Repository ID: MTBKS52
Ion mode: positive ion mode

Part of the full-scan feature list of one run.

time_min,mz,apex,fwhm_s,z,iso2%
0.93,145.046,1.7e2,4,-,-
0.93,123.054,1.5e2,2,-,-
0.93,261.038,1.3e2,4,-,-
0.93,484.112,1.3e2,3,-,-
0.93,332.132,1.1e2,4,-,-
0.93,279.042,1.1e2,4,-,-
0.93,503.199,1.1e2,3,-,-
0.94,381.051,3.4e3,3,-,-
0.94,382.074,9.7e2,5,-,-
0.94,383.074,8.0e2,5,1,-
0.94,365.098,5.6e2,4,1,-
0.94,723.185,4.8e2,4,1,-
0.94,707.203,1.3e2,4,1,-
0.94,145.048,1.1e2,4,-,-
0.94,783.194,9.2e1,4,-,-
0.95,460.194,4.4e2,3,-,-
0.95,476.157,1.4e2,5,-,-
0.95,643.164,1.1e2,4,-,-
0.96,859.111,1.6e2,7,-,-
0.96,118.083,3.5e2,5,1,-
0.96,277.029,2.0e2,6,1,-
0.97,516.996,2.2e2,6,-,-
0.98,242.986,3.9e2,4,-,-
1.22,543.128,9.3e1,4,-,-
1.33,348.058,1.2e3,2,-,-
1.33,118.083,3.0e2,3,1,-
1.33,349.070,2.1e2,2,-,-
1.33,484.109,2.0e2,2,-,-
1.33,277.026,1.7e2,4,-,-
1.33,146.091,9.4e1,3,-,-
1.37,185.003,1.1e2,4,-,-
1.42,133.030,1.2e2,7,-,-
1.43,150.056,2.1e2,6,-,-
1.49,169.009,1.7e2,5,-,-
1.50,169.012,1.9e2,6,-,-
1.52,393.977,2.9e2,4,1,-
1.52,437.966,2.3e2,5,-,-
1.53,129.015,2.8e2,5,-,-
1.53,139.000,2.3e2,5,1,-
1.53,438.973,1.7e2,4,-,-
1.53,230.988,1.1e2,4,-,-
1.53,157.011,1.0e2,6,-,-
1.56,337.083,2.0e2,5,-,-
1.81,322.077,5.7e2,3,2,-
1.81,643.159,4.6e2,3,1,16
1.81,514.122,1.4e2,2,-,-
1.81,323.081,1.2e2,3,-,-
1.81,130.048,1.1e2,5,-,-
1.82,330.057,2.4e2,4,-,-
1.83,332.128,4.2e2,3,-,-
1.84,229.151,1.1e2,8,-,-
1.88,182.071,8.2e2,5,-,-
1.88,613.147,6.0e2,3,1,17
1.88,165.047,5.9e2,4,-,-
1.88,307.074,4.6e2,3,2,-
1.88,136.071,3.5e2,5,1,-
1.88,183.082,1.6e2,4,-,-
1.88,484.111,1.6e2,4,-,-
1.88,147.041,1.6e2,4,-,-
1.88,123.042,1.5e2,5,-,-
1.88,101.020,1.4e2,4,-,-
1.88,166.057,9.7e1,4,-,-
1.89,101.022,1.7e2,4,-,-
1.89,269.157,9.9e1,3,-,-
1.89,308.078,9.7e1,4,-,-
1.89,346.048,2.4e2,4,1,-
1.95,132.094,5.9e2,5,-,-
1.95,348.066,3.9e2,3,1,-
1.98,136.058,4.2e2,3,-,-
1.98,269.105,4.1e2,3,-,-
2.03,152.055,1.4e2,5,-,-
2.04,152.053,1.9e2,4,-,-
2.04,133.104,1.3e2,4,-,-
2.04,284.097,1.0e2,3,-,-
2.11,334.157,1.6e2,3,-,-
2.11,346.106,1.4e2,4,1,-
2.16,229.147,1.6e2,6,-,-
2.18,261.140,1.4e2,3,-,-
2.27,203.135,1.1e2,3,-,-
2.30,538.118,1.0e2,4,-,-
2.46,247.125,1.5e2,4,-,-
2.55,121.083,2.2e2,4,-,-
2.55,131.047,1.5e2,4,-,-
2.55,120.345,1.2e2,2,-,-
2.55,103.052,9.4e1,3,-,-
2.55,167.088,2.8e2,4,-,-
2.55,131.046,1.4e2,3,-,-
2.55,149.056,9.3e1,4,-,-
2.65,369.992,9.4e1,4,-,-
2.66,203.135,1.2e2,2,-,-
2.67,281.146,2.3e2,3,-,-
2.71,220.112,5.5e2,3,-,-
2.71,404.143,1.5e2,3,-,-
2.71,308.086,1.3e2,4,-,-
2.72,219.129,2.9e2,3,-,-
2.85,203.136,2.0e2,3,-,-
2.86,233.148,1.5e2,4,-,-
2.89,231.164,9.7e1,3,-,-
2.93,474.163,8.8e2,3,1,-
3.04,298.092,1.6e2,4,-,-
